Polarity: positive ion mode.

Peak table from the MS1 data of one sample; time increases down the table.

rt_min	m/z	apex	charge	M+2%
2.83	110.017	8.1e0	-	-
2.83	143.956	7.1e0	-	-
2.88	114.970	1.4e1	-	-
2.88	102.093	2.5e1	-	-
2.89	157.039	7.1e0	-	-
2.90	235.142	2.3e1	-	-
2.91	145.935	1.4e1	-	-
2.92	139.964	7.1e0	-	-
2.93	319.139	5.4e1	-	-
2.94	110.021	1.0e1	-	-
2.94	236.941	8.1e0	-	-
2.98	117.936	7.9e0	-	-
2.99	112.016	7.1e0	-	-
2.99	115.970	1.3e1	-	-
2.99	158.001	1.3e1	-	-
3.02	158.005	1.3e1	-	-
3.04	128.955	3.6e1	-	-
3.04	114.976	1.4e1	-	-
3.06	100.512	8.8e0	-	-
3.06	143.958	7.1e0	-	-
3.08	112.963	1.1e1	-	-
3.08	169.997	7.1e0	-	-
3.09	229.155	3.7e1	-	-
3.09	116.070	1.0e1	-	-
3.10	115.966	1.7e1	-	-
3.10	158.002	1.5e1	-	-
3.10	114.970	1.3e1	-	-
3.12	112.021	8.1e0	-	-
3.13	110.021	9.1e0	-	-
3.14	185.983	8.0e0	-	-
3.15	155.001	2.3e1	-	-
3.15	130.968	5.1e1	-	-
3.16	159.974	8.1e0	-	-
3.17	155.006	1.6e1	-	-
3.18	158.003	1.6e1	-	-
3.19	117.937	8.1e0	-	-
3.20	209.090	2.2e1	-	-
3.20	223.109	1.3e1	-	-
3.21	146.062	2.2e1	-	-
3.21	594.201	1.2e1	-	-
3.22	434.174	8.0e0	-	-
3.23	307.173	5.3e1	-	-
3.23	483.048	3.6e1	-	-
3.24	113.059	1.3e1	-	-
3.27	158.009	1.1e1	-	-
3.27	169.975	8.1e0	-	-
3.31	115.964	1.6e1	-	-
3.32	283.175	8.1e0	-	-
3.33	186.956	2.7e1	-	-
3.34	128.952	4.2e1	-	-
3.34	112.019	1.1e1	-	-
3.37	185.986	1.0e1	-	-
3.38	117.934	9.0e0	-	-
3.39	599.159	3.1e1	-	-
3.39	190.050	1.3e1	-	-
3.39	102.014	9.1e0	-	-
3.40	156.965	8.1e0	-	-
3.42	111.980	1.2e1	-	-
3.42	139.024	8.0e0	-	-
3.43	155.001	2.3e1	-	-
3.45	111.983	1.4e1	-	-
3.45	100.510	9.1e0	-	-
3.48	186.958	2.7e1	-	-
3.49	111.020	2.5e1	-	-
3.50	130.967	4.3e1	-	-
3.50	114.969	1.2e1	-	-
3.50	110.020	1.1e1	-	-
3.51	128.955	4.3e1	-	-
3.51	612.179	2.8e1	-	-
3.51	112.014	1.2e1	-	-
3.51	159.967	1.0e1	-	-
3.52	611.163	4.4e1	-	-
3.52	158.001	1.3e1	-	-
3.52	344.180	8.1e0	-	-
3.53	201.015	1.1e1	-	-
3.53	102.016	9.1e0	-	-
3.54	112.022	1.2e1	-	-
3.55	117.093	4.0e1	-	-
3.55	233.989	2.4e1	-	-
3.55	115.966	1.7e1	-	-
3.56	438.196	5.5e1	-	-
3.56	130.970	3.5e1	-	-
3.56	111.018	2.5e1	-	-
3.56	130.003	7.1e0	-	-
3.58	439.193	1.2e1	-	-
3.58	295.142	1.1e1	-	-
3.58	100.509	1.1e1	-	-
3.59	607.603	3.6e1	-	-
3.59	143.963	9.1e0	-	-
3.60	436.176	5.2e1	-	-
3.60	613.142	4.6e1	-	-
3.60	1215.225	3.2e1	-	-
3.60	598.150	1.0e1	-	-
3.60	585.583	9.5e0	-	-
3.61	603.138	4.4e1	-	-
3.62	681.074	1.8e1	-	-
3.63	130.968	4.2e1	-	-
3.64	111.987	9.1e0	-	-
3.66	130.971	4.9e1	-	-
3.66	467.121	4.8e1	-	-
3.66	111.020	3.5e1	-	-
3.67	173.129	8.1e0	-	-
3.70	102.093	3.2e1	-	-
3.70	147.045	1.8e1	-	-
3.71	115.965	1.1e1	-	-
3.72	112.960	1.1e1	-	-
3.73	128.952	4.2e1	-	-
3.75	155.004	2.6e1	-	-
3.76	407.175	2.4e1	-	-
3.76	111.983	1.7e1	-	-
3.76	169.979	1.1e1	-	-
3.76	117.938	9.1e0	-	-
3.78	724.066	2.5e1	-	-
3.78	743.235	1.5e1	-	-
3.79	924.641	1.8e1	-	-
3.79	609.610	1.5e1	2	-
3.80	680.065	5.3e1	-	-
3.80	597.145	5.2e1	-	-
3.80	293.119	3.0e1	-	-
3.80	1796.381	3.0e1	-	-
3.80	683.077	2.2e1	-	-
3.80	1794.344	2.0e1	-	-
3.80	1186.262	8.1e0	-	-
3.81	636.078	2.3e1	-	-
3.81	1218.243	1.0e1	-	-
3.82	100.506	8.1e0	-	-
3.83	177.054	1.6e1	-	-
3.85	318.031	1.9e1	-	-
3.85	112.959	1.0e1	-	-
3.86	338.548	3.8e1	-	-
3.86	608.616	3.5e1	-	-
3.86	1183.283	1.5e1	-	-
3.86	579.138	5.7e1	-	-
3.86	597.140	2.9e1	-	-
3.86	110.017	1.0e1	-	-
3.86	602.132	7.1e0	-	-
3.88	1145.303	4.7e1	-	-
3.88	591.625	1.5e1	-	-
3.92	209.153	5.6e1	-	-
3.92	633.149	4.4e1	-	-
3.92	333.037	2.8e1	-	-
3.93	667.093	3.7e1	-	-
3.93	637.614	8.6e0	-	-
3.95	625.170	1.4e1	-	-
3.96	757.211	2.4e1	-	-
3.96	155.006	1.6e1	-	-
3.97	640.288	2.4e1	-	-
3.97	422.163	2.9e1	-	-
3.97	143.962	1.0e1	-	-
3.97	142.960	8.1e0	-	-
3.98	110.022	1.1e1	-	-
3.99	128.955	5.1e1	-	-
3.99	111.984	1.9e1	-	-
4.00	128.950	3.6e1	-	-
4.00	115.969	1.5e1	-	-
4.00	147.043	7.1e0	-	-
4.01	169.980	1.3e1	-	-
4.02	209.157	3.9e1	-	-
4.02	337.060	3.8e1	-	-
4.02	112.016	1.4e1	-	-
4.02	227.160	1.2e1	-	-
4.02	114.971	1.1e1	-	-
4.04	201.018	8.1e0	-	-
4.05	587.133	4.7e1	-	-
4.06	592.106	4.8e1	2	-
4.06	665.086	4.1e1	-	-
4.06	591.610	3.9e1	-	-
4.06	1184.231	3.7e1	-	-
4.06	567.603	2.9e1	-	-
4.08	436.014	4.3e1	-	-
4.08	959.129	1.2e1	-	-
4.09	727.218	3.0e1	1	-
4.10	612.166	3.2e1	-	-
4.10	1178.167	9.1e0	-	-
4.13	100.506	1.2e1	-	-
4.14	102.094	2.7e1	-	-
4.14	128.955	3.4e1	-	-
4.15	774.203	3.1e1	-	-
4.16	1129.320	3.3e1	-	-
4.16	112.959	9.9e0	-	-
4.16	139.027	7.1e0	-	-
4.17	664.074	4.5e1	-	-
4.19	181.046	5.4e1	-	-
4.19	158.008	1.4e1	-	-
4.19	145.932	1.0e1	-	-
4.19	375.134	9.1e0	-	-
4.20	159.106	2.6e1	-	-
4.22	102.092	2.1e1	-	-
4.22	169.985	1.1e1	-	-
4.22	182.987	8.4e0	-	-
4.23	128.952	3.7e1	-	-
4.23	757.224	1.6e1	-	-
4.24	611.170	3.4e1	-	-
4.24	186.955	2.9e1	-	-
4.25	168.067	1.3e1	-	-
4.25	149.957	8.1e0	-	-
4.26	130.970	4.3e1	-	-
4.27	111.984	1.6e1	-	-
4.28	1243.238	5.6e1	-	-
4.28	449.109	4.3e1	-	-
